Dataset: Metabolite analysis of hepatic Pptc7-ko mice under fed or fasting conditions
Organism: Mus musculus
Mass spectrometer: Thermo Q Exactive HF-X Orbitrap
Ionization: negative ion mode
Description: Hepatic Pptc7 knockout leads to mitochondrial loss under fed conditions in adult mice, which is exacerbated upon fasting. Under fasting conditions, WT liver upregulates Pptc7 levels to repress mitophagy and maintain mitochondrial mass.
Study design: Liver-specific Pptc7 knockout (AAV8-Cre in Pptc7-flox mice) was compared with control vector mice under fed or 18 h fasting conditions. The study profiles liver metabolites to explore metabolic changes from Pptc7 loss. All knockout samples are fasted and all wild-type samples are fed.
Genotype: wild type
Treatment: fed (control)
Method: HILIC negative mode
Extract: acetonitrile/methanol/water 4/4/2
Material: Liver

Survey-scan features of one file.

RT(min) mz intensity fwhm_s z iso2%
7.09 770.570 1.1e6 6 1 20
7.09 740.524 9.4e5 7 1 -
7.09 318.083 6.2e5 7 - -
7.09 830.592 6.0e5 6 1 -
7.10 114.935 1.1e6 17 - -
7.10 145.050 7.4e5 23 - -
7.10 293.176 6.2e5 13 - -
7.11 814.561 5.4e6 6 1 -
7.11 237.008 1.2e6 52 - -
7.11 175.024 1.1e6 9 - -
7.12 859.531 2.6e6 6 1 -
7.13 799.561 4.7e6 7 1 28
7.13 210.044 2.5e6 13 - -
7.13 802.558 1.1e6 6 1 -
7.13 151.025 5.9e5 20 - -
7.14 861.549 2.5e6 4 1 19
7.14 790.562 1.8e6 5 1 -
7.14 116.928 8.8e5 10 - -
7.14 146.907 8.7e5 17 - -
7.14 229.144 7.2e5 12 - -
7.15 819.550 2.7e6 7 1 -
7.15 898.579 2.5e6 6 1 27
7.15 792.577 2.3e6 4 1 -
7.15 788.546 6.7e5 7 1 -
7.16 833.519 4.0e6 3 1 20
7.16 135.030 2.2e6 5 - -
7.16 370.868 1.3e6 5 1 22
7.16 268.071 7.3e5 5 - -
7.16 293.891 6.2e5 7 - -
7.17 292.891 2.9e6 7 - -
7.17 85.003 2.1e6 5 - -
7.17 233.924 2.0e6 6 1 9
7.17 292.946 1.7e6 6 - -
7.17 330.069 1.7e6 5 1 -
7.17 557.136 9.3e5 4 - -
7.18 310.902 2.8e6 6 - -
7.18 235.953 2.3e6 9 - -
7.18 352.051 2.0e6 4 1 -
7.18 234.921 1.5e6 7 - -
7.18 431.079 9.5e5 5 - -
7.19 374.894 7.4e5 8 - -
7.20 314.928 2.0e6 9 - -
7.20 91.029 1.4e6 11 - -
7.20 146.850 9.1e5 4 - -
7.20 162.939 7.8e5 15 - -
7.20 208.934 6.1e5 9 - -
7.23 114.935 1.1e6 9 - -
7.24 254.961 1.7e6 10 - -
7.24 148.969 9.8e5 13 - -
7.25 124.001 3.1e6 22 1 -
7.25 244.897 9.8e5 7 - -
7.25 120.037 8.3e5 69 - -
7.25 140.985 8.0e5 3 - -
7.25 119.946 6.7e5 10 - -
7.26 336.909 7.6e5 8 1 -
7.27 254.948 7.4e5 9 - -
7.28 91.029 1.4e6 5 - -
7.29 305.023 2.7e6 11 - -
7.29 114.935 1.1e6 3 - -
7.29 387.026 1.0e6 9 - -
7.29 116.971 7.5e5 11 - -
7.29 225.994 6.7e5 11 - -
7.30 219.977 1.3e6 8 - -
7.30 271.940 1.2e6 10 - -
7.31 158.988 7.4e5 29 - -
7.32 299.006 3.1e6 12 1 -
7.32 281.248 3.0e6 16 - -
7.32 85.003 2.3e6 15 - -
7.32 127.000 1.8e6 16 - -
7.32 381.009 1.1e6 7 1 -
7.32 114.935 9.8e5 5 - -
7.32 238.948 6.0e5 13 - -
7.33 218.958 2.5e6 17 1 -
7.33 283.028 2.2e6 8 1 15
7.33 317.976 2.1e6 10 1 -
7.33 184.009 1.5e6 24 1 -
7.33 102.019 1.3e6 18 - -
7.33 167.931 1.1e6 13 - -
7.33 197.962 1.1e6 54 - -
7.33 141.048 7.4e5 12 - -
7.36 892.606 4.3e6 3 1 22
7.36 890.591 3.5e6 3 1 -
7.36 140.907 1.8e6 10 - -
7.36 376.143 1.0e6 3 - -
7.36 374.245 8.3e5 26 1 -
7.36 888.576 7.2e5 4 1 -
7.36 236.977 6.9e5 20 1 -
7.37 234.975 3.2e6 16 - -
7.37 946.578 1.6e6 3 1 -
7.37 236.971 1.1e6 13 - -
7.37 867.549 1.0e6 3 1 28
7.37 794.571 9.9e5 2 1 -
7.37 847.561 9.8e5 3 1 -
7.37 862.560 8.9e5 3 1 -
7.37 141.126 6.2e5 7 - -
7.38 790.539 3.1e6 3 1 27
7.39 766.539 3.2e6 3 1 -
7.39 166.017 1.4e6 10 - -
7.39 823.561 8.5e5 3 1 -
7.39 838.560 1.4e6 3 1 -
